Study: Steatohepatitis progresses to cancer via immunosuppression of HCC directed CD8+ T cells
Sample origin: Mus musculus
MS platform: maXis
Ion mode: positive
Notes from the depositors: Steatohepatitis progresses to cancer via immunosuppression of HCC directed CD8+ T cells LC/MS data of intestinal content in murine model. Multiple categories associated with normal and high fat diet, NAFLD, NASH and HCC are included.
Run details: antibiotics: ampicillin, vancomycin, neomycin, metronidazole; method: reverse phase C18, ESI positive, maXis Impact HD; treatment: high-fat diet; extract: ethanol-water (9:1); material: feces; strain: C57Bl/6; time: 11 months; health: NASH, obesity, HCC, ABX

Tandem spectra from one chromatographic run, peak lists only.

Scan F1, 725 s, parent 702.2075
top, > 60 %: 371.100 299.064
high, 25–60 %: 223.063 297.080 225.042 372.108 355.068 445.117 167.058 359.027 149.045
mid, 5–25 %: 266.998 285.011 356.070 699.486 699.526 702.211 226.045

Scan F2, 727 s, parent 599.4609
top, > 60 %: 599.461 597.442
mid, 5–25 %: 596.434 279.236 581.448 163.111 337.949 179.106 199.111 561.504 205.120 301.222 443.241 443.341 539.366 596.525 582.447 165.125

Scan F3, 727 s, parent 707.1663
top, > 60 %: 707.169
mid, 5–25 %: 705.509 704.536
low, ≤ 5 %: 184.075 371.103 704.510 224.061 703.549 299.068 373.106 372.096 447.121 448.116 704.419 223.063 358.073 703.473 225.046

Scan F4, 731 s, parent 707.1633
top, > 60 %: 707.168
mid, 5–25 %: 703.532 355.068 704.531 705.545 705.464 356.075 599.510 223.066 703.405 195.141 280.245
low, ≤ 5 %: 223.022 265.044 363.247 101.071 153.113 287.007

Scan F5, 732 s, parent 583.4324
top, > 60 %: 583.431
high, 25–60 %: 581.443
mid, 5–25 %: 545.499 299.143 161.135 245.226 546.485
low, ≤ 5 %: 247.245 567.469 265.226 175.146 121.100 124.084 527.480 261.207 262.234 435.439 469.306

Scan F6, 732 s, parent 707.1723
top, > 60 %: 707.172
high, 25–60 %: 705.521 703.562 705.424 447.122
mid, 5–25 %: 704.510 223.063 704.426 299.063 184.081 178.167 373.104 663.236 119.086 704.554 161.136 643.433 703.517

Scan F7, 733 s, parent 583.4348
top, > 60 %: 583.435
high, 25–60 %: 581.422
mid, 5–25 %: 581.462 545.492 546.505 219.100 299.143 525.359 159.117 197.149 307.259 474.440 527.483 164.927 567.490 581.574 415.360 473.440

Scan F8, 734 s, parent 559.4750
top, > 60 %: 559.472
high, 25–60 %: 557.451 177.058
mid, 5–25 %: 119.083 541.460 542.465 545.504 405.292 307.261 405.382 523.449 323.280 265.235 275.207 345.266 417.333 556.403 163.148

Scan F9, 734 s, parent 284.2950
top, > 60 %: 284.292
mid, 5–25 %: 99.082 81.065 242.279 96.089 282.280 233.894 243.111 258.171

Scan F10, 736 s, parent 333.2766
top, > 60 %: 333.272
mid, 5–25 %: 240.266 84.043 331.093 331.248
low, ≤ 5 %: 239.215

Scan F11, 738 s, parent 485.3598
top, > 60 %: 485.358
mid, 5–25 %: 483.345
low, ≤ 5 %: 464.442 199.110 163.110 133.100 211.098 282.272 426.345 253.272 482.479 235.198 413.273 335.157 344.116 415.313 425.333 483.297

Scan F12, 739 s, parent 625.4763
top, > 60 %: 625.480
high, 25–60 %: 623.463
low, ≤ 5 %: 622.033 622.473 607.466 609.483 622.404 611.500 587.507 372.102 608.457 330.253 346.244 406.302 344.230 621.443 167.057 371.102

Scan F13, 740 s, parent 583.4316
top, > 60 %: 583.434
mid, 5–25 %: 581.419 581.453 545.498 299.138
low, ≤ 5 %: 580.476 138.140 121.101 581.517 183.123 229.198 286.127 423.353 514.620 175.152 391.368 151.134 580.970

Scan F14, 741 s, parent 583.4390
top, > 60 %: 583.435
high, 25–60 %: 581.416
mid, 5–25 %: 299.140 545.490 164.921 569.485 401.337 82.072 216.137 262.196 102.880 121.102 520.570 135.120
low, ≤ 5 %: 477.456 580.405 141.042 409.413

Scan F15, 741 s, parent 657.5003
top, > 60 %: 657.505 655.493
mid, 5–25 %: 337.171 336.730 326.214 546.909 157.128 583.399 525.356 151.151 514.330
low, ≤ 5 %: 269.169 517.395 543.364 654.466 390.243 337.108 396.928

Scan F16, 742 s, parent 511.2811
top, > 60 %: 142.939
mid, 5–25 %: 319.263 508.565 511.281 143.941 509.317 144.949 379.099 112.048 127.078 263.198 113.094 217.046 257.098 298.118 225.036 149.130 153.085

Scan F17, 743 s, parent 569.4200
top, > 60 %: 567.416 567.451 191.106
high, 25–60 %: 293.205 262.172 164.927 522.201 552.501 566.414 504.455 189.124 348.263 474.253 191.149
mid, 5–25 %: 165.914 261.227 371.292 551.465

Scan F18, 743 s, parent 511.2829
top, > 60 %: 142.940
mid, 5–25 %: 319.260 123.118 511.283 212.093 435.137 459.333 331.232 508.540 81.070 259.164 187.140 231.128 263.166 160.949 366.141 387.242 509.218

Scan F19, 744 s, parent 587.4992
top, > 60 %: 587.504 585.490
high, 25–60 %: 585.420 584.433 131.087 569.484
mid, 5–25 %: 584.470 123.119 133.100 163.145 305.241 180.892 457.378 523.461 567.479 135.110 521.434 125.130

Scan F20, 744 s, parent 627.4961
top, > 60 %: 627.495 625.481
mid, 5–25 %: 625.422 624.466
low, ≤ 5 %: 609.480 341.362 607.461 610.489 329.249 223.148 336.360 625.940 217.159 306.218 371.098 321.289 324.240 266.104

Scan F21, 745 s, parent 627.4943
top, > 60 %: 627.496 625.481
mid, 5–25 %: 624.470 609.484
low, ≤ 5 %: 607.474 610.494 345.238 263.158 607.428 296.274 117.090 217.200 247.171

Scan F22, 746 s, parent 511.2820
top, > 60 %: 142.939
mid, 5–25 %: 508.543 511.282 509.358 490.470 491.398 508.343 509.547 168.061 491.466 509.408 508.453 101.070 138.060 141.092
low, ≤ 5 %: 206.119 293.194 260.881

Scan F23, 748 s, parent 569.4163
top, > 60 %: 569.414
mid, 5–25 %: 567.444 567.411 567.490 164.923 566.415
low, ≤ 5 %: 122.072 263.171 262.153 554.423 348.257 221.110 567.639 441.366 191.146 555.437 567.303 211.168

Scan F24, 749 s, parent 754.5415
top, > 60 %: 184.074
mid, 5–25 %: 754.539 751.489 751.425
low, ≤ 5 %: 347.267 185.075 184.021 412.186 347.316 175.129 447.659 261.224 473.325 116.073 430.271 636.013 195.099 423.325

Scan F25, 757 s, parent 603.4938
top, > 60 %: 603.497 601.480
high, 25–60 %: 600.465 324.206 587.508
mid, 5–25 %: 279.230 489.391 583.466 389.334 307.261 469.375 301.216 131.085 119.084 249.056 322.189 311.754 205.124

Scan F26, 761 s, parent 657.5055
top, > 60 %: 657.502
high, 25–60 %: 655.484
mid, 5–25 %: 654.509 654.441 195.093 612.909 565.458 519.399
low, ≤ 5 %: 654.954 97.089 415.264 441.304 101.072 328.234 360.249 655.406 323.271 339.189

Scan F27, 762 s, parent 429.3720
top, > 60 %: 429.370
high, 25–60 %: 165.090
mid, 5–25 %: 166.092 177.092 427.302
low, ≤ 5 %: 205.124 85.101 219.143 187.151 317.243 191.110 289.214 373.315 133.099 207.129 173.068 190.133 173.134

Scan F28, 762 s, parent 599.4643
top, > 60 %: 599.460
high, 25–60 %: 597.456
mid, 5–25 %: 307.262 211.099 135.120 539.441 231.175 321.207 337.285 417.381
low, ≤ 5 %: 121.103 125.088 139.123 217.100 290.184 339.333 126.064 209.165

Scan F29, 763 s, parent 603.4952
top, > 60 %: 601.477
high, 25–60 %: 603.497 600.466 601.536
mid, 5–25 %: 601.430 585.490 389.337 587.500 586.489 324.197 417.383 489.387 583.469 101.081 267.134 234.182 279.232 567.484

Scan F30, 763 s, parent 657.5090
top, > 60 %: 657.504
mid, 5–25 %: 654.510 655.485 137.108 654.470 583.400
low, ≤ 5 %: 318.084 448.387 341.716 199.110 655.299 273.108 511.294 125.952 175.127 262.146 567.463 156.039

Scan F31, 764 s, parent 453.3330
top, > 60 %: 453.333
mid, 5–25 %: 187.040 205.046 438.347 202.056 451.337
low, ≤ 5 %: 229.868 159.119 448.500 121.012 451.385 273.222 451.415 77.041

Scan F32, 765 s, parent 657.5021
top, > 60 %: 657.507
mid, 5–25 %: 655.494 654.518 654.461 654.425
low, ≤ 5 %: 654.573 117.092 137.129 455.297 175.132 330.241 376.240 380.181 623.659 92.052 493.327 613.531 637.677

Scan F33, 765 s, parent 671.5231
top, > 60 %: 671.522
high, 25–60 %: 669.506
mid, 5–25 %: 668.490 669.396 263.160 364.260 667.950
low, ≤ 5 %: 347.252 601.423 293.201 615.544 669.967 341.155 352.236 226.151 264.161 194.139 211.144

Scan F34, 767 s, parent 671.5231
top, > 60 %: 671.521
high, 25–60 %: 669.506
mid, 5–25 %: 669.422 263.163 668.518
low, ≤ 5 %: 668.121 153.088 667.994 415.284 461.288 347.268 469.353 668.233 668.433 173.139 307.184 222.161 276.157

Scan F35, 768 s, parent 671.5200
top, > 60 %: 671.519
high, 25–60 %: 669.514
mid, 5–25 %: 668.493 347.256 364.259
low, ≤ 5 %: 668.098 602.415 669.124 669.434 430.098 493.303 373.250 669.873 208.143 619.390 669.965 291.190 669.927

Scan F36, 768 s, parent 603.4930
top, > 60 %: 601.478 603.499
high, 25–60 %: 600.469 601.523
mid, 5–25 %: 585.498 586.488 587.501 601.394 168.795 223.132 324.210 267.132 275.205 135.118 278.230 445.424 239.909 412.375

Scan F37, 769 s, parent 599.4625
top, > 60 %: 599.458 597.447
mid, 5–25 %: 585.482 411.370 290.177 553.415 161.141 585.375 219.088 231.171 266.185 489.380 586.474 157.097 263.229 275.197 288.234 374.321

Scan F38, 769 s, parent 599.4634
top, > 60 %: 599.466
high, 25–60 %: 597.450
mid, 5–25 %: 585.484 596.414 249.179 191.104 178.091 595.088 595.916
low, ≤ 5 %: 245.234 315.156 389.339 391.326 290.186 527.447 85.064 168.075 555.422

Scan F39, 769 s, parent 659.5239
top, > 60 %: 659.522 657.502
mid, 5–25 %: 656.509 656.557 656.481
low, ≤ 5 %: 458.287 302.226 487.415 315.246 485.392 168.074 308.203 304.216 117.090 347.782 369.277 657.402 360.299

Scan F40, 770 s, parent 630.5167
top, > 60 %: 627.496
high, 25–60 %: 628.494
mid, 5–25 %: 630.513 628.446 609.488 611.490
low, ≤ 5 %: 610.493 612.512 627.369 628.398 473.979 279.229

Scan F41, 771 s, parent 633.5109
top, > 60 %: 633.507 630.510
high, 25–60 %: 631.507
mid, 5–25 %: 629.506 543.486 613.521 630.443 324.207 278.694 109.101 617.382 83.088 313.280 631.416 349.322 525.366 423.372 482.832

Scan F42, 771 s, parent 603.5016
top, > 60 %: 601.480 603.503 600.481
high, 25–60 %: 601.534 587.503
mid, 5–25 %: 201.145 588.500 324.206 587.453 279.235 589.514 307.270 586.493 588.548 595.616 265.218 409.407 585.490

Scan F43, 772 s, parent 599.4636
top, > 60 %: 597.447 599.463
mid, 5–25 %: 324.206 585.487 596.449 263.159 290.185 597.320 199.136 228.174 357.433 223.074 107.966 423.973
low, ≤ 5 %: 189.125 273.144 392.132 509.150

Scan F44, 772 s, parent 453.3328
top, > 60 %: 187.039 453.331
mid, 5–25 %: 188.040 368.751 309.157 273.323 205.046 244.165 209.988 401.019 449.217
low, ≤ 5 %: 451.202 111.114 394.002 185.110 284.302 290.955 337.964

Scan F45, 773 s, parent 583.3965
top, > 60 %: 583.396
mid, 5–25 %: 581.453 247.834 581.366 276.166 438.287 496.338 244.165 409.266 405.375 157.105 447.312 299.134 429.277 345.227 199.204 305.874 267.175

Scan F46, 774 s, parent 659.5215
top, > 60 %: 659.520
high, 25–60 %: 657.508
mid, 5–25 %: 656.522 657.426 454.969
low, ≤ 5 %: 247.825 435.296 313.198 645.364 246.229 612.899 159.118 379.271 462.880 511.283 249.147 655.493 161.095

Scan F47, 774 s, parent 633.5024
top, > 60 %: 633.501 630.510
high, 25–60 %: 631.512 631.468
mid, 5–25 %: 389.322 630.432 612.509 517.493 421.362 619.542 235.129 629.529 167.180 629.495 613.500 543.471 163.145 294.259

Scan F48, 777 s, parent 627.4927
top, > 60 %: 627.494 625.478
mid, 5–25 %: 611.507
low, ≤ 5 %: 609.490 624.468 625.354 223.128 348.254 166.135 253.221 346.241

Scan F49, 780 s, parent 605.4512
top, > 60 %: 605.454
high, 25–60 %: 603.499
mid, 5–25 %: 602.487 603.429 589.531 587.501 590.519 305.243 588.503
low, ≤ 5 %: 491.415 587.535 588.471 246.228 601.886 165.172 395.390 101.069 233.222

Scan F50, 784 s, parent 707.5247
top, > 60 %: 707.520
mid, 5–25 %: 101.071 184.077 704.545 705.567 705.501 705.466 329.251
low, ≤ 5 %: 704.414 705.387 366.135 132.086 233.140 317.239 324.300 327.117 508.343 609.286

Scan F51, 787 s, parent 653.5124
top, > 60 %: 651.496 653.511
mid, 5–25 %: 651.696 650.504 651.420 651.958 346.244 650.095 527.485 637.523 288.083 514.368 193.113 254.175 516.448 132.103 166.133 259.201

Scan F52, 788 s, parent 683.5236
top, > 60 %: 683.516
high, 25–60 %: 681.512
mid, 5–25 %: 680.544 376.258 680.717 325.215 679.532 418.137 377.257
low, ≤ 5 %: 501.432 109.103 275.026 309.222 377.232 102.069 169.120 409.774 526.489

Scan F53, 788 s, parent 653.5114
top, > 60 %: 653.508 651.497
mid, 5–25 %: 650.487 635.491 237.107 637.512 329.244 374.279 394.456 243.063 344.235 261.145 310.284 411.403 424.999 632.532
low, ≤ 5 %: 227.096 465.210

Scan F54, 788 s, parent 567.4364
top, > 60 %: 567.441
high, 25–60 %: 565.423
mid, 5–25 %: 564.414 263.238 328.346 329.264 206.099 97.104 169.114 530.510 561.391
low, ≤ 5 %: 93.065 147.082 163.113 336.234 168.070 303.172 485.314

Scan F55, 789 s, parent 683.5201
top, > 60 %: 683.523
high, 25–60 %: 681.505
mid, 5–25 %: 680.541 376.281
low, ≤ 5 %: 679.448 563.393 144.070 376.222 680.658 627.433 125.096 133.095 664.525 293.170 609.626 643.923 680.717 211.151

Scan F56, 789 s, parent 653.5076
top, > 60 %: 653.506 651.497
mid, 5–25 %: 650.494 346.246 264.864 651.431 345.249 650.398 117.090 476.933 635.478 158.075 261.187 637.519 342.718 369.368 406.744 650.255

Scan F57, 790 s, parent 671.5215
top, > 60 %: 671.521
high, 25–60 %: 669.509
mid, 5–25 %: 668.489
low, ≤ 5 %: 192.113 221.156 194.126 303.201 335.231 125.072 259.855 365.184 569.491 638.834 151.074 598.115 227.189 668.538 137.051

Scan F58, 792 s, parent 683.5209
top, > 60 %: 683.521
mid, 5–25 %: 681.516 680.568 376.256 680.962 119.086 680.529
low, ≤ 5 %: 627.503 373.053 663.515 680.084 263.178 223.127 329.203 331.166 591.643 273.188 478.374

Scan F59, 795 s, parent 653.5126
top, > 60 %: 653.511
high, 25–60 %: 651.496
mid, 5–25 %: 584.508 346.249 273.191
low, ≤ 5 %: 651.428 650.481 650.449 217.198 650.603 259.204 220.139 412.408 585.514 233.149 651.371 349.232 101.071

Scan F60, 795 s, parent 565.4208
top, > 60 %: 565.424
high, 25–60 %: 544.506 264.269
mid, 5–25 %: 545.514 330.255 265.268 282.279 173.095 252.272 258.162 546.513 563.408 562.489 526.498
low, ≤ 5 %: 527.490 331.256 262.261 191.103
